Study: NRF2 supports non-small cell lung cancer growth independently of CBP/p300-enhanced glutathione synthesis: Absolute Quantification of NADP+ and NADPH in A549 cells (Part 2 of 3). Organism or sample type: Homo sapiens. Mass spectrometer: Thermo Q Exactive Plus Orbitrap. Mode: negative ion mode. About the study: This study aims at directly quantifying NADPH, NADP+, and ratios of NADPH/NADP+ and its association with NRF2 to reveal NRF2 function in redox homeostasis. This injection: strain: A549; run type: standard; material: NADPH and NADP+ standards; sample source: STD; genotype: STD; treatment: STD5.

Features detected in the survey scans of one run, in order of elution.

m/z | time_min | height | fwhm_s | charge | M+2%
73.030 | 4.23 | 3.8e5 | 2 | - | -
142.020 | 4.24 | 1.5e6 | 4 | - | -
94.981 | 4.25 | 1.1e6 | 3 | - | -
141.030 | 4.27 | 3.6e4 | 3 | - | -
202.030 | 4.27 | 2.8e4 | 4 | - | -
142.020 | 4.29 | 1.5e6 | 1 | - | -
232.937 | 4.29 | 3.0e4 | 2 | - | -
232.913 | 4.29 | 3.0e4 | 3 | - | -
141.012 | 4.29 | 2.6e5 | 9 | - | -
94.981 | 4.30 | 1.2e6 | 2 | - | -
61.988 | 4.30 | 1.0e6 | 4 | - | -
336.899 | 4.31 | 2.7e5 | 193 | 1 | -
73.030 | 4.31 | 4.1e5 | 3 | - | -
132.982 | 4.31 | 3.9e5 | 16 | - | -
76.970 | 4.31 | 3.3e5 | 3 | - | -
99.007 | 4.31 | 2.0e5 | 3 | - | -
232.937 | 4.31 | 3.2e4 | 5 | - | -
166.975 | 4.33 | 3.9e4 | 2 | - | -
142.020 | 4.34 | 1.4e6 | 1 | - | -
141.012 | 4.34 | 2.8e5 | 3 | - | -
232.913 | 4.34 | 3.3e4 | 7 | - | -
78.959 | 4.35 | 8.0e4 | 5 | - | -
156.944 | 4.35 | 1.3e6 | 8 | - | -
175.043 | 4.35 | 9.5e5 | 7 | - | -
172.950 | 4.35 | 9.0e4 | 6 | - | -
216.982 | 4.35 | 3.4e4 | 6 | - | -
418.902 | 4.36 | 3.2e4 | 38 | - | -
260.918 | 4.36 | 2.7e4 | 20 | - | -
141.012 | 4.37 | 2.9e5 | 6 | - | -
216.983 | 4.37 | 2.9e4 | 2 | - | -
61.988 | 4.37 | 1.0e6 | 2 | - | -
73.030 | 4.37 | 4.1e5 | 2 | - | -
430.836 | 4.39 | 5.4e4 | 71 | - | -
254.907 | 4.40 | 4.3e4 | 83 | - | -
266.046 | 4.40 | 3.3e4 | 12 | - | -
401.078 | 4.41 | 1.0e5 | 21 | - | -
156.944 | 4.41 | 1.3e6 | 3 | - | -
141.033 | 4.41 | 3.2e4 | 7 | - | -
198.988 | 4.42 | 2.8e4 | 3 | - | -
143.021 | 4.43 | 2.9e5 | 6 | - | -
141.028 | 4.43 | 4.9e4 | 14 | - | -
61.988 | 4.43 | 9.4e5 | 2 | - | -
310.036 | 4.43 | 1.1e5 | 11 | - | -
60.020 | 4.43 | 3.6e4 | 2 | - | -
141.012 | 4.45 | 2.5e5 | 5 | - | -
172.951 | 4.46 | 8.9e4 | 13 | - | -
216.983 | 4.46 | 3.2e4 | 2 | - | -
142.020 | 4.46 | 1.6e6 | 6 | - | -
94.981 | 4.46 | 1.2e6 | 6 | - | -
73.030 | 4.46 | 4.3e5 | 4 | - | -
276.932 | 4.46 | 1.2e5 | 166 | - | -
235.921 | 4.46 | 5.6e4 | 150 | - | -
277.931 | 4.46 | 2.7e4 | 21 | - | -
143.021 | 4.47 | 3.1e5 | 3 | - | -
209.009 | 4.47 | 1.4e5 | 3 | - | -
193.014 | 4.47 | 3.0e4 | 7 | - | -
257.925 | 4.48 | 5.2e4 | 95 | - | -
198.954 | 4.48 | 4.1e4 | 23 | - | -
255.961 | 4.48 | 2.7e4 | 65 | - | -
141.013 | 4.49 | 2.8e5 | 4 | - | -
141.012 | 4.49 | 2.7e5 | 12 | - | -
89.025 | 4.49 | 1.7e5 | 57 | - | -
312.899 | 4.49 | 7.6e4 | 92 | - | -
76.970 | 4.49 | 3.2e5 | 2 | - | -
173.961 | 4.49 | 3.9e4 | 29 | - | -
200.953 | 4.49 | 2.9e4 | 2 | - | -
61.988 | 4.50 | 9.7e5 | 5 | - | -
172.966 | 4.50 | 9.0e4 | 18 | - | -
197.009 | 4.50 | 3.2e4 | 16 | - | -
60.017 | 4.50 | 1.6e6 | 1 | - | -
99.007 | 4.50 | 1.6e5 | 2 | - | -
156.944 | 4.52 | 1.4e6 | 7 | - | -
338.895 | 4.52 | 4.3e4 | 62 | - | -
155.952 | 4.52 | 2.8e4 | 31 | - | -
96.978 | 4.52 | 3.6e4 | 37 | - | -
311.956 | 4.52 | 3.4e4 | 9 | - | -
172.968 | 4.53 | 7.6e4 | 13 | - | -
61.988 | 4.54 | 9.6e5 | 3 | - | -
76.970 | 4.54 | 3.3e5 | 5 | - | -
141.004 | 4.55 | 3.2e4 | 7 | - | -
402.081 | 4.57 | 2.7e4 | 17 | - | -
155.002 | 4.58 | 4.0e5 | 6 | - | -
94.981 | 4.58 | 1.2e6 | 6 | - | -
116.929 | 4.58 | 2.5e5 | 26 | - | -
216.986 | 4.58 | 4.0e4 | 12 | - | -
73.030 | 4.60 | 3.9e5 | 2 | - | -
143.021 | 4.60 | 3.2e5 | 5 | - | -
154.941 | 4.60 | 1.2e5 | 4 | - | -
432.011 | 4.60 | 4.7e4 | 4 | - | -
431.007 | 4.62 | 4.5e5 | 4 | - | -
141.034 | 4.62 | 3.3e4 | 6 | - | -
60.020 | 4.63 | 6.5e4 | 2 | - | -
452.990 | 4.63 | 6.3e4 | 5 | - | -
142.018 | 4.64 | 2.8e4 | 3 | - | -
99.007 | 4.65 | 2.1e5 | 2 | - | -
156.944 | 4.65 | 1.2e6 | 6 | - | -
76.970 | 4.65 | 3.4e5 | 8 | - | -
732.984 | 4.65 | 3.0e4 | 8 | - | -
73.030 | 4.66 | 3.9e5 | 2 | - | -
258.921 | 4.66 | 1.9e5 | 180 | - | -
172.952 | 4.66 | 7.8e4 | 7 | - | -
284.057 | 4.67 | 8.4e4 | 4 | 1 | -
328.046 | 4.68 | 7.4e5 | 3 | 1 | 3
240.066 | 4.68 | 3.5e4 | 3 | - | -
142.020 | 4.68 | 1.6e6 | 4 | - | -
155.002 | 4.69 | 3.7e5 | 3 | - | -
73.030 | 4.70 | 3.9e5 | 4 | - | -
94.981 | 4.72 | 1.2e6 | 11 | - | -
574.994 | 4.72 | 3.4e4 | 14 | - | -
232.913 | 4.72 | 2.8e4 | 3 | - | -
61.988 | 4.74 | 9.3e5 | 4 | - | -
76.970 | 4.74 | 3.1e5 | 2 | - | -
141.012 | 4.75 | 2.9e5 | 15 | - | -
173.962 | 4.75 | 2.8e4 | 2 | - | -
156.944 | 4.75 | 1.4e6 | 2 | - | -
175.043 | 4.75 | 1.0e6 | 25 | - | -
132.982 | 4.75 | 3.4e5 | 14 | - | -
217.023 | 4.75 | 3.3e4 | 16 | - | -
232.937 | 4.75 | 2.9e4 | 14 | - | -
76.970 | 4.79 | 3.4e5 | 2 | - | -
142.020 | 4.79 | 1.5e6 | 6 | - | -
156.944 | 4.79 | 1.1e6 | 2 | - | -
94.981 | 4.79 | 1.1e6 | 2 | - | -
343.046 | 4.79 | 5.3e5 | 5 | 1 | 3
141.012 | 4.79 | 2.6e5 | 6 | - | -
299.056 | 4.79 | 7.4e4 | 4 | - | -
175.962 | 4.79 | 2.7e4 | 6 | - | -
172.966 | 4.80 | 7.7e4 | 12 | - | -
172.950 | 4.81 | 8.4e4 | 18 | - | -
216.983 | 4.81 | 2.8e4 | 4 | - | -
61.988 | 4.83 | 9.3e5 | 3 | - | -
175.043 | 4.84 | 9.6e5 | 7 | - | -
73.030 | 4.84 | 4.0e5 | 7 | - | -
216.986 | 4.84 | 4.6e4 | 15 | - | -
142.020 | 4.85 | 1.6e6 | 2 | - | -
172.951 | 4.85 | 8.5e4 | 8 | - | -
76.970 | 4.86 | 3.2e5 | 3 | - | -
141.012 | 4.86 | 2.8e5 | 6 | - | -
154.941 | 4.86 | 1.4e5 | 12 | - | -
94.981 | 4.87 | 1.1e6 | 3 | - | -
141.028 | 4.87 | 4.1e4 | 14 | - | -
155.002 | 4.88 | 3.8e5 | 4 | - | -
156.944 | 4.89 | 1.1e6 | 3 | - | -
132.982 | 4.89 | 3.6e5 | 7 | - | -
172.951 | 4.89 | 9.0e4 | 8 | - | -
172.966 | 4.89 | 8.0e4 | 9 | - | -
143.021 | 4.89 | 3.0e5 | 4 | - | -
61.988 | 4.90 | 9.6e5 | 5 | - | -
76.970 | 4.90 | 3.2e5 | 2 | - | -
94.981 | 4.91 | 1.1e6 | 4 | - | -
76.970 | 4.91 | 3.1e5 | 2 | - | -
142.020 | 4.92 | 1.6e6 | 3 | - | -
225.004 | 4.93 | 2.8e5 | 5 | 1 | -
156.944 | 4.93 | 1.2e6 | 2 | - | -
172.947 | 4.93 | 3.2e4 | 3 | - | -
73.030 | 4.94 | 3.7e5 | 3 | - | -
93.035 | 4.94 | 8.5e4 | 6 | - | -
181.014 | 4.94 | 7.2e4 | 7 | - | -
492.991 | 4.94 | 4.0e4 | 3 | - | -
216.979 | 4.94 | 3.0e4 | 2 | - | -
76.970 | 4.94 | 3.2e5 | 2 | - | -
141.012 | 4.96 | 2.8e5 | 10 | - | -
216.986 | 4.96 | 4.1e4 | 7 | - | -
61.988 | 4.97 | 9.2e5 | 2 | - | -
156.944 | 4.98 | 1.2e6 | 3 | - | -
175.043 | 4.98 | 9.7e5 | 3 | - | -
173.962 | 4.98 | 4.0e4 | 11 | - | -
141.029 | 4.98 | 3.7e4 | 12 | - | -
172.966 | 4.98 | 6.9e4 | 4 | - | -
352.929 | 4.98 | 5.5e4 | 222 | - | -
232.913 | 4.99 | 2.8e4 | 3 | - | -
448.846 | 4.99 | 2.7e4 | 6 | - | -
94.981 | 5.00 | 1.1e6 | 4 | - | -
76.970 | 5.02 | 3.3e5 | 1 | - | -
141.012 | 5.02 | 3.1e5 | 5 | - | -
154.943 | 5.02 | 1.3e5 | 5 | - | -
172.951 | 5.02 | 8.6e4 | 9 | - | -
61.988 | 5.02 | 1.0e6 | 4 | - | -
216.978 | 5.02 | 2.7e4 | 5 | - | -
73.030 | 5.03 | 4.5e5 | 5 | - | -
141.012 | 5.03 | 2.7e5 | 10 | - | -
68.996 | 5.03 | 1.2e5 | 19 | - | -
175.043 | 5.03 | 9.4e5 | 5 | - | -
132.982 | 5.03 | 4.0e5 | 3 | - | -
155.002 | 5.04 | 3.9e5 | 9 | - | -
141.023 | 5.04 | 2.7e5 | 95 | - | -
94.981 | 5.04 | 1.2e6 | 4 | - | -
76.970 | 5.04 | 3.0e5 | 2 | - | -
119.035 | 5.04 | 3.8e4 | 9 | - | -
76.970 | 5.06 | 3.3e5 | 4 | - | -
338.895 | 5.06 | 4.3e4 | 12 | - | -
156.944 | 5.07 | 1.2e6 | 4 | - | -
99.007 | 5.07 | 2.2e5 | 6 | - | -
172.966 | 5.07 | 8.3e4 | 16 | - | -
232.937 | 5.07 | 3.0e4 | 23 | - | -
143.021 | 5.07 | 3.1e5 | 5 | - | -
73.030 | 5.08 | 4.1e5 | 3 | - | -
299.013 | 5.08 | 3.5e4 | 5 | - | -
173.962 | 5.08 | 2.8e4 | 3 | - | -
94.981 | 5.10 | 1.1e6 | 2 | - | -
